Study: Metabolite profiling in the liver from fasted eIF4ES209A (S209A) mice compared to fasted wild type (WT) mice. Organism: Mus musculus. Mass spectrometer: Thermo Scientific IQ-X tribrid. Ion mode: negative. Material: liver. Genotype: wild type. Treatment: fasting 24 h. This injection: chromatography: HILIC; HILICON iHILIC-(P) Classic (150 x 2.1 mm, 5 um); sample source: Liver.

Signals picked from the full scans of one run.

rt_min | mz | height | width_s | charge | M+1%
3.15 | 566.113 | 1.5e4 | 10 | - | -
3.15 | 105.936 | 1.5e4 | 14 | - | -
3.15 | 98.967 | 1.5e4 | 15 | - | -
3.15 | 589.150 | 1.4e4 | 16 | - | -
3.18 | 91.030 | 1.1e5 | 6 | - | -
3.18 | 355.025 | 8.9e4 | 12 | - | -
3.18 | 79.957 | 8.1e4 | 13 | - | -
3.18 | 167.017 | 7.5e4 | 9 | - | -
3.18 | 422.125 | 5.4e4 | 23 | - | -
3.18 | 265.943 | 4.9e4 | 10 | - | -
3.18 | 109.942 | 2.7e4 | 30 | - | -
3.18 | 370.999 | 2.6e4 | 12 | - | -
3.18 | 146.028 | 2.4e4 | 13 | - | -
3.18 | 93.035 | 2.4e4 | 30 | - | -
3.18 | 133.051 | 1.7e4 | 17 | - | -
3.18 | 148.007 | 1.7e4 | 12 | - | -
3.20 | 115.004 | 1.9e5 | 9 | - | -
3.20 | 333.043 | 1.9e5 | 10 | 1 | 8
3.20 | 101.061 | 1.2e5 | 15 | - | -
3.20 | 147.066 | 3.3e4 | 13 | - | -
3.20 | 358.045 | 3.2e4 | 12 | - | -
3.20 | 281.089 | 2.8e4 | 10 | - | -
3.20 | 109.041 | 1.3e4 | 17 | - | -
3.23 | 126.905 | 1.2e5 | 9 | - | -
3.23 | 240.100 | 7.9e4 | 23 | 2 | 22
3.23 | 215.838 | 4.7e4 | 7 | - | -
3.23 | 194.049 | 4.4e4 | 7 | - | -
3.23 | 236.005 | 4.3e4 | 9 | - | -
3.23 | 385.129 | 3.9e4 | 10 | - | -
3.23 | 602.312 | 3.4e4 | 43 | - | -
3.23 | 173.093 | 3.2e4 | 13 | - | -
3.23 | 186.077 | 3.1e4 | 17 | - | -
3.23 | 157.087 | 2.8e4 | 17 | - | -
3.23 | 399.144 | 2.6e4 | 15 | - | -
3.23 | 314.136 | 2.5e4 | 17 | - | -
3.23 | 146.082 | 2.4e4 | 18 | - | -
3.23 | 250.996 | 2.4e4 | 9 | - | -
3.23 | 227.129 | 2.3e4 | 16 | - | -
3.23 | 273.076 | 2.1e4 | 9 | - | -
3.23 | 217.836 | 2.0e4 | 7 | - | -
